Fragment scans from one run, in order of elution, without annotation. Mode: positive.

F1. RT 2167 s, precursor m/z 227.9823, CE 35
186.866 999

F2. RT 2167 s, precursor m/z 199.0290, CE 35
69.030 93
72.057 43
78.941 60
80.958 124
83.033 210
92.929 95
94.956 133
97.040 195
107.036 137
111.059 105
113.967 106
121.100 137
125.115 32
128.172 50
135.116 32
157.963 999
180.170 53
181.029 58

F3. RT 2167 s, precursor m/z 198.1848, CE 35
69.019 512
79.008 184
80.961 512
83.036 933
85.977 244
93.033 527
95.051 522
97.062 999
100.052 293
107.029 542
111.145 245
114.024 372
121.019 572
124.990 235
128.143 288
156.983 713
163.073 213
180.068 249

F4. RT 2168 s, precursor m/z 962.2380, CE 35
807.456 50
850.400 241
933.418 97
943.490 999
944.828 236

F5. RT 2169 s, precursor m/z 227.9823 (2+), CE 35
186.909 999
210.102 25

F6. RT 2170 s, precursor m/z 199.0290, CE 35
66.966 40
69.034 131
78.916 43
81.007 96
83.038 221
86.004 49
93.004 103
95.069 79
96.998 212
100.033 73
107.063 130
111.094 123
114.018 58
121.089 111
125.108 60
157.972 999
163.157 53
181.057 57

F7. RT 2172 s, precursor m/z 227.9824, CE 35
187.000 999

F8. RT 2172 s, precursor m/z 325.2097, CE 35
212.204 35
213.147 38
268.152 525
269.150 999
307.184 20

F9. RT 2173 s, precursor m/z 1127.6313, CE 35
672.087 640
1040.520 451
1053.741 999
1092.190 795

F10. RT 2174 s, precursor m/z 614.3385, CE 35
221.054 99
477.956 176
512.665 151
518.308 261
520.808 81
545.980 999
555.728 200
568.018 938
570.973 408
572.667 394
576.895 640
585.680 238
595.879 690
596.851 315
601.452 425

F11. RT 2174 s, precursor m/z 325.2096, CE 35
212.096 28
213.129 34
268.163 534
269.159 999
283.925 22

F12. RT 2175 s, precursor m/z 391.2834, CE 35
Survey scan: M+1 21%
149.045 999
150.063 642
167.061 253
167.964 102
213.917 91
259.910 66
261.059 110
261.789 85
279.313 108
280.000 116
350.986 110
359.143 75
364.189 100
369.105 121
373.831 197
374.983 106
383.306 121
389.291 97

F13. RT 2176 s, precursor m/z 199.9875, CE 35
157.977 24
158.923 999

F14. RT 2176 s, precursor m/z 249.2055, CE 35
100.921 56
115.042 350
133.001 23
172.951 999
174.786 98
193.049 70
203.010 44
205.136 29
207.021 22
207.909 48
231.211 155

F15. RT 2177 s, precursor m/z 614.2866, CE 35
289.033 124
317.044 118
339.160 107
465.317 51
475.771 630
495.573 342
533.862 472
538.167 64
542.260 255
553.869 192
555.705 341
567.948 350
572.907 416
573.990 76
578.166 506
583.626 235
596.359 999
597.093 402

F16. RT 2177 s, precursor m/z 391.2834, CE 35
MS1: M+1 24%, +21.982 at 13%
149.089 999
150.120 240
167.006 310
167.929 76
260.913 129
261.754 54
278.714 182
279.321 121
280.115 268
329.346 92
346.958 77
348.109 131
351.038 468
355.401 62
356.099 93
368.683 99
374.108 326
375.066 337

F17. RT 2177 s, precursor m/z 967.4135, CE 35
791.512 825
832.524 831
841.973 559
912.975 808
930.893 436
932.042 200
939.357 999
940.731 426

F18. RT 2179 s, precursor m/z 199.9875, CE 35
158.912 999

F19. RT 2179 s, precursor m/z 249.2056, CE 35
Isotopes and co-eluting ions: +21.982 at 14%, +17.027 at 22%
114.978 332
117.043 105
173.040 999
174.970 96
203.087 40
208.065 25
231.094 100

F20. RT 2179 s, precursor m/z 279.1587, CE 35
149.020 547
166.995 321
201.078 81
204.833 999
233.121 51
235.190 34
237.015 35
237.958 108
251.063 23
261.261 121
262.013 56

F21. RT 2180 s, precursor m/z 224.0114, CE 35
118.930 21
138.036 21
150.937 23
152.109 94
153.099 170
165.020 36
167.998 22
178.072 47
182.970 999
195.926 69
205.149 24
205.974 31
207.129 148
208.169 77

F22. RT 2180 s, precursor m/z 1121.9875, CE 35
322.039 69
647.030 54
654.626 50
666.532 24
744.737 86
765.506 96
766.302 34
767.003 35
778.038 165
779.187 39
790.121 174
878.230 256
878.927 86
890.185 365
891.204 134
970.318 55
990.175 999
991.241 201

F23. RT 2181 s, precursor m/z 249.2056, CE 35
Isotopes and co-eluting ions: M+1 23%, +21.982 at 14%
100.988 87
115.055 378
116.934 141
135.132 28
173.086 999
175.024 74
190.990 28
193.063 81
203.097 37
205.000 25
208.036 35
221.036 23
231.123 116
237.819 23

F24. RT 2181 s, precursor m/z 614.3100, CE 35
432.430 88
452.278 110
468.087 95
485.930 320
487.513 999
517.961 89
528.238 894
550.807 473
558.428 200
567.944 364
572.701 325
576.197 281
578.719 303
582.402 348
591.494 664
595.731 540
596.697 503
597.775 259

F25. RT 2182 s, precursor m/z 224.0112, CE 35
152.039 65
153.006 143
154.069 25
177.028 29
178.043 21
182.966 999
196.135 42
200.860 105
205.147 40
205.903 29
207.137 148
208.146 60

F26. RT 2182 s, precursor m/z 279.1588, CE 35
149.002 372
167.028 340
201.070 30
203.137 35
204.178 46
204.822 999
233.055 29
237.843 181
261.150 159
261.874 25

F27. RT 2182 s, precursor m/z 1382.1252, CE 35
1338.741 999

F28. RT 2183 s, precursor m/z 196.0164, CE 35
88.967 21
109.871 20
110.918 23
133.137 28
138.005 999
139.094 189
150.990 45
151.939 77
154.940 714
163.156 35
172.811 38
177.182 42
178.095 23
179.144 21
184.188 43

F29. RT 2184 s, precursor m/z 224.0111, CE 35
152.144 90
153.142 59
153.938 27
165.051 54
182.896 999
195.979 36
200.828 47
205.067 27
206.083 59
207.094 197
208.029 65

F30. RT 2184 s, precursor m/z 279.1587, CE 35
148.977 302
166.915 290
200.857 22
202.920 22
204.905 999
219.066 38
237.009 21
237.946 212
251.142 43
251.991 22
261.140 84

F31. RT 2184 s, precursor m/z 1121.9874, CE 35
543.276 54
654.896 41
663.390 46
678.092 50
758.248 65
766.100 111
778.116 177
790.131 198
799.307 37
808.261 42
857.936 44
878.323 270
879.076 142
890.222 335
990.061 999
991.079 169
1020.639 67
1075.797 38

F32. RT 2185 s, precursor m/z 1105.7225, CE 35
1007.030 196
1022.751 356
1059.075 409
1083.009 903
1087.153 999
1087.971 583
1096.998 445

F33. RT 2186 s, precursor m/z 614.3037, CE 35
266.724 131
380.074 91
461.137 711
518.753 176
539.844 831
541.887 254
562.441 89
567.959 754
569.556 238
572.869 922
573.697 476
575.900 231
578.838 285
594.535 204
595.689 999
596.824 291
599.817 231
604.825 827

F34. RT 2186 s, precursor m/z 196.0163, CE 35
89.089 36
107.053 25
123.900 24
125.143 21
133.155 31
136.099 22
138.008 999
139.090 104
151.951 35
154.949 858
178.053 101
184.079 71

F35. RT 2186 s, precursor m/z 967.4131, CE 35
866.522 693
873.931 171
881.022 250
906.764 135
920.659 999
929.807 266
932.663 77
945.208 198

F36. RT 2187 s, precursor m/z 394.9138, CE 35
177.049 96
194.234 412
240.158 135
277.334 113
294.897 219
297.322 130
323.287 153
329.971 259
337.178 472
349.149 158
350.419 549
351.149 299
352.978 149
353.722 140
376.408 202
377.315 999
380.958 242
385.308 403

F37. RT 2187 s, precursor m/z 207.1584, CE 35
88.988 278
123.044 20
133.061 419
145.045 270
147.034 25
150.999 999
165.925 81
178.993 48
189.111 145
192.127 27

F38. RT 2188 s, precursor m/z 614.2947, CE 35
257.266 315
287.099 167
298.307 205
520.973 907
560.958 193
569.814 574
570.874 409
573.098 999
577.854 566
588.868 955
595.692 278
597.159 591
599.292 809

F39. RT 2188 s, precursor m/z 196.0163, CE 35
110.065 31
134.023 32
137.982 999
139.066 163
151.147 96
151.956 59
154.983 646
163.121 28
168.069 25
177.037 28
178.076 61
186.913 24

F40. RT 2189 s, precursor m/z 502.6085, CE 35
248.961 62
351.044 81
400.994 226
430.975 97
455.881 62
457.797 215
459.017 336
461.056 83
466.063 161
473.061 160
479.008 185
482.354 708
484.082 999
485.156 225
493.787 149

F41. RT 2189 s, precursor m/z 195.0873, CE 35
88.981 86
110.010 22
133.134 70
138.028 999
151.075 68
153.948 66
163.012 31
177.101 110

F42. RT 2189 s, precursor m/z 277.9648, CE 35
108.848 28
174.886 23
177.020 31
189.230 30
205.151 39
231.232 33
232.050 29
235.211 999
236.275 281
237.033 679
249.028 54
259.955 168

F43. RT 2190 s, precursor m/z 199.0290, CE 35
68.991 92
71.091 44
72.079 48
79.049 40
81.017 102
83.009 201
86.056 44
92.984 84
95.006 121
96.995 168
100.021 63
107.014 95
111.075 83
114.073 62
121.090 90
157.971 999
163.178 46
181.023 48

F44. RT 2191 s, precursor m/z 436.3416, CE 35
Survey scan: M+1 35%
148.941 45
391.008 999
395.027 21
417.688 40
418.922 22

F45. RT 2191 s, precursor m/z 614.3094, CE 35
287.195 44
351.990 83
382.469 84
432.910 118
473.999 49
499.980 125
549.853 125
555.143 122
567.889 290
575.770 68
585.713 347
586.696 174
590.383 44
594.703 149
595.981 999
596.974 213
604.957 146
606.402 65

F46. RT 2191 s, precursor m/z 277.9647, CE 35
175.114 34
202.136 28
218.109 21
219.230 61
232.146 24
235.202 999
236.772 680
249.952 38
256.711 34
259.305 140
260.235 179

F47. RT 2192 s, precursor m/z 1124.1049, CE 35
879.234 826
881.017 342
890.250 267
891.174 252
905.828 999
991.240 749
1024.375 110

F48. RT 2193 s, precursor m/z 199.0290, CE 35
67.046 33
69.034 80
72.020 32
78.999 54
81.022 68
83.084 136
86.071 33
93.028 74
95.066 89
96.906 199
100.091 44
107.014 93
111.084 98
113.970 58
121.001 112
128.167 55
157.910 999
180.199 30

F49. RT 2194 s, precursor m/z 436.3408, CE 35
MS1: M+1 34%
149.026 64
167.154 40
278.954 32
324.724 60
364.729 22
391.169 999
394.790 67
400.210 24
408.342 65
418.143 128
419.384 71

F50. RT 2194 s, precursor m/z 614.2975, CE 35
219.173 98
281.197 129
287.339 135
357.310 175
375.872 176
470.426 97
478.491 335
501.038 118
523.640 58
552.738 198
559.154 51
568.841 126
577.931 534
578.749 576
593.876 87
596.182 999
603.772 42

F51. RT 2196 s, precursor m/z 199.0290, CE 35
69.046 130
72.062 28
80.983 103
82.994 229
86.003 47
92.998 104
95.033 94
97.008 202
99.991 73
107.014 104
111.079 139
114.062 78
121.063 107
128.046 41
157.938 999
163.199 29
180.230 44
181.136 46

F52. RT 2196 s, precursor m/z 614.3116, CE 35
177.105 149
407.761 261
480.133 185
530.037 91
533.854 425
546.086 209
567.569 455
568.717 125
570.160 104
571.023 901
572.926 220
577.751 168
583.532 185
590.634 414
594.107 999
595.988 983
602.852 430
605.105 611

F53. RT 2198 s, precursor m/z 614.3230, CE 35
282.245 62
299.159 43
322.263 51
367.242 73
417.998 51
440.012 87
484.813 40
503.265 127
503.916 57
522.630 67
567.726 312
572.922 47
578.780 145
589.010 77
596.136 999
597.032 287
612.789 111

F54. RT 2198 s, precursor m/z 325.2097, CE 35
212.179 26
213.236 31
268.267 608
269.293 999

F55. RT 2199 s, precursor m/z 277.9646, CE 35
123.147 27
135.009 42
152.144 22
201.065 41
217.251 65
219.234 74
224.125 31
232.201 70
235.258 999
236.968 698
247.986 59
250.142 44
254.783 79
259.103 204
259.879 259
260.877 49
262.200 28
263.202 30

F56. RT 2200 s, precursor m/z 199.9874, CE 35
158.865 999

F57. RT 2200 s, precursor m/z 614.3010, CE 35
215.237 79
315.287 202
343.852 312
373.443 260
503.561 123
532.866 172
542.782 337
552.272 98
555.792 114
557.779 375
568.149 512
568.951 136
577.293 995
583.343 578
586.708 194
592.797 967
595.609 999
596.445 518

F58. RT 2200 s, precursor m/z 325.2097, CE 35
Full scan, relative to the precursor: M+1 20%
212.113 35
213.156 42
268.165 532
269.255 999
306.883 24

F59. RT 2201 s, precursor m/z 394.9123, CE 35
155.032 103
173.185 79
218.151 147
227.289 134
265.127 136
298.029 145
311.018 150
323.219 94
331.403 112
339.030 167
341.254 73
348.145 68
349.374 415
352.998 88
353.932 256
366.760 147
376.969 999
377.702 75

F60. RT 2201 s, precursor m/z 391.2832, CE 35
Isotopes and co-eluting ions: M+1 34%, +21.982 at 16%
149.035 999
150.001 583
167.051 313
167.938 133
242.285 101
260.787 130
275.935 54
279.035 192
279.777 211
310.995 51
326.077 74
329.259 96
346.093 199
347.278 70
351.038 85
365.000 65
374.184 184
383.150 105

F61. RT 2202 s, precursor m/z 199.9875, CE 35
158.888 999

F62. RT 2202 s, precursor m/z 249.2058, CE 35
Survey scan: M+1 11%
101.029 62
114.909 307
117.076 96
173.026 999
174.901 96
203.044 26
207.919 70
221.036 36
230.998 90

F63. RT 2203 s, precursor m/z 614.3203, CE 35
349.166 53
537.846 102
567.749 467
568.798 125
570.953 100
572.792 554
575.348 235
584.036 191
595.917 999
596.747 325
602.059 400

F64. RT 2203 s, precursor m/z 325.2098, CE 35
213.159 34
268.181 405
269.270 999

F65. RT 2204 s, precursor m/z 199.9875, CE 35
158.858 999

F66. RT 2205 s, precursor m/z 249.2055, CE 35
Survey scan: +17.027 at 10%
101.021 37
114.926 369
117.003 161
132.866 23
172.939 999
175.049 95
191.062 35
193.063 26
208.183 66
225.829 21
231.014 134

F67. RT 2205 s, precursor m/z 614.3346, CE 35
237.152 403
286.707 108
380.313 990
470.098 117
487.120 554
500.158 127
507.438 132
542.165 302
549.720 228
554.589 987
568.880 119
570.731 633
578.211 285
586.056 192
593.959 502
595.937 810
596.963 999

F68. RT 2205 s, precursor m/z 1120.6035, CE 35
778.171 292
934.566 157
989.863 359
1049.106 999
1083.697 725
1086.560 290

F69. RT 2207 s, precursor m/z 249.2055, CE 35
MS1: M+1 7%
100.951 46
114.970 437
117.022 128
173.019 999
175.088 66
191.024 32
193.061 56
202.949 39
208.084 39
209.018 23
220.879 39
231.116 60

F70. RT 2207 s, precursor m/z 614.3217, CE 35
231.030 64
472.003 158
483.857 67
505.248 31
516.211 51
522.060 223
531.889 68
546.923 207
555.136 48
568.418 85
572.971 65
573.657 65
588.494 71
590.731 100
594.616 129
595.706 81
596.375 999
597.300 254

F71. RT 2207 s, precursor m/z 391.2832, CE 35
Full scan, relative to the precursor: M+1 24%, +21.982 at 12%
149.001 999
150.160 237
155.881 50
166.877 254
167.975 161
280.177 135
295.982 27
302.908 28
328.202 26
328.814 143
347.189 189
349.061 38
349.801 33
350.711 85
358.877 35
374.026 156
374.950 84
384.712 27

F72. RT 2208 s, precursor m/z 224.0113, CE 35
81.010 22
147.043 35
152.150 53
152.998 113
153.870 31
164.884 39
182.863 999
196.099 35
200.791 36
203.127 20
205.848 63
207.110 318
207.972 56
209.025 36
210.098 31
215.258 42

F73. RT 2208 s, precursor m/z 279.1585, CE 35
149.085 337
167.007 248
201.034 70
203.116 23
204.833 999
213.008 28
215.242 29
232.938 55
237.980 110
251.134 34
261.048 69
261.928 28

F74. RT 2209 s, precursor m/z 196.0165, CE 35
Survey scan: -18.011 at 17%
111.108 24
138.027 999
139.143 122
151.075 43
151.975 45
154.879 877
162.893 42
172.980 29

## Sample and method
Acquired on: LTQ-FT (Thermo Fisher Scientific)
Sample: blank or medium control
Project: LC-MS analysis of parsley
